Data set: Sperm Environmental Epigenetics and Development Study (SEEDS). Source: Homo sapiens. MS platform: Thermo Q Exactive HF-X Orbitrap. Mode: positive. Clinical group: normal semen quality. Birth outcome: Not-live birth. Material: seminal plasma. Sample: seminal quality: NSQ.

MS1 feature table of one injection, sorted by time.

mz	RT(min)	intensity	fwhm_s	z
577.6228	6.38	5.8e6	5	-
209.0785	6.38	1.2e6	13	-
135.0442	6.38	6.8e5	28	-
166.9849	6.41	8.9e6	80	-
694.3454	6.41	7.7e6	6	-
694.5460	6.41	7.6e6	6	-
694.7465	6.41	4.6e6	6	-
694.1450	6.41	4.1e6	6	-
867.9311	6.41	3.5e6	6	-
694.9471	6.41	2.9e6	6	-
501.2875	6.41	2.3e6	8	-
487.7435	6.41	1.2e6	9	-
712.9748	6.41	9.3e5	11	-
342.1715	6.43	1.1e7	9	-
511.4886	6.43	4.1e6	6	-
118.1227	6.46	1.9e7	38	-
132.9584	6.46	1.3e7	17	-
134.9965	6.46	1.1e7	20	-
140.0683	6.46	4.4e6	63	-
171.0993	6.46	3.7e6	17	-
83.0216	6.46	2.0e6	38	-
486.0258	6.46	9.3e5	6	-
770.8892	6.46	8.5e5	16	3
124.0373	6.46	7.5e5	92	-
547.5368	6.49	1.9e7	5	-
547.2861	6.49	1.8e7	5	-
260.1856	6.49	3.9e6	6	-
482.0265	6.49	1.8e6	6	-
482.2776	6.49	1.6e6	6	-
636.8037	6.49	1.4e6	11	2
928.9449	6.51	3.4e6	5	-
929.1117	6.51	2.8e6	5	-
607.2822	6.51	2.1e6	6	2
929.2790	6.51	1.8e6	6	-
608.0333	6.51	1.1e6	14	-
621.7198	6.54	2.4e7	5	-
621.9204	6.54	1.1e7	5	-
607.5329	6.54	3.1e6	6	-
710.1547	6.54	2.8e6	6	-
710.3551	6.54	2.6e6	6	-
710.5555	6.54	2.2e6	6	-
632.3029	6.54	1.8e6	9	-
709.9540	6.54	1.7e6	6	-
637.0550	6.54	1.1e6	17	-
712.7721	6.54	7.0e5	22	-
698.3543	6.59	3.0e6	8	-
698.5548	6.59	2.5e6	11	-
698.7551	6.59	1.8e6	11	-
698.1536	6.59	1.4e6	6	-
698.9556	6.59	1.1e6	6	-
872.6916	6.59	7.3e5	11	-
563.3082	6.62	1.8e6	5	-
136.0483	6.62	8.4e5	63	-
205.0836	6.62	7.2e5	10	-
165.0887	6.65	2.6e6	13	-
163.9767	6.67	2.0e7	38	-
655.9789	6.67	1.5e7	5	3
132.9584	6.67	1.3e7	19	-
166.9850	6.67	9.8e6	8	-
636.6540	6.67	4.8e6	6	3
85.0285	6.67	3.0e6	6	-
488.2759	6.67	1.7e6	13	-
223.0941	6.67	1.6e6	6	-
143.1068	6.67	6.7e5	13	-
683.6019	6.70	2.2e7	5	-
683.3512	6.70	1.5e7	5	2
776.1360	6.70	7.2e5	8	-
612.5857	6.72	8.5e6	8	-
612.3350	6.72	6.4e6	8	2
613.0871	6.72	2.9e6	6	-
805.4015	6.72	2.3e6	5	-
805.6018	6.72	1.7e6	6	-
215.1255	6.75	2.7e6	6	-
166.9850	6.78	9.4e6	6	-
120.0809	6.78	4.1e6	6	-
482.2776	6.78	1.3e6	5	-
490.2699	6.78	1.1e6	6	-
482.0266	6.78	1.0e6	13	-
816.4459	6.78	8.7e5	6	-
173.0289	6.80	2.1e7	51	-
139.0730	6.80	2.0e7	39	-
196.0030	6.80	1.4e7	95	-
134.9965	6.80	1.1e7	8	-
715.9613	6.80	5.3e6	8	-
776.6426	6.80	5.1e6	8	2
715.7606	6.80	5.0e6	10	-
716.1620	6.80	3.7e6	8	-
621.5149	6.80	3.0e6	8	-
715.5603	6.80	2.7e6	6	-
621.7157	6.80	2.6e6	6	-
621.3143	6.80	1.9e6	8	-
621.9163	6.80	1.8e6	6	-
490.2913	6.80	1.7e6	8	1
716.3626	6.80	1.6e6	8	-
894.7003	6.80	1.6e6	11	-
894.9508	6.80	1.1e6	10	-
207.0992	6.80	9.9e5	13	-
895.2006	6.80	7.1e5	13	-
776.7900	6.83	1.2e7	6	-
776.5896	6.83	1.1e7	5	-
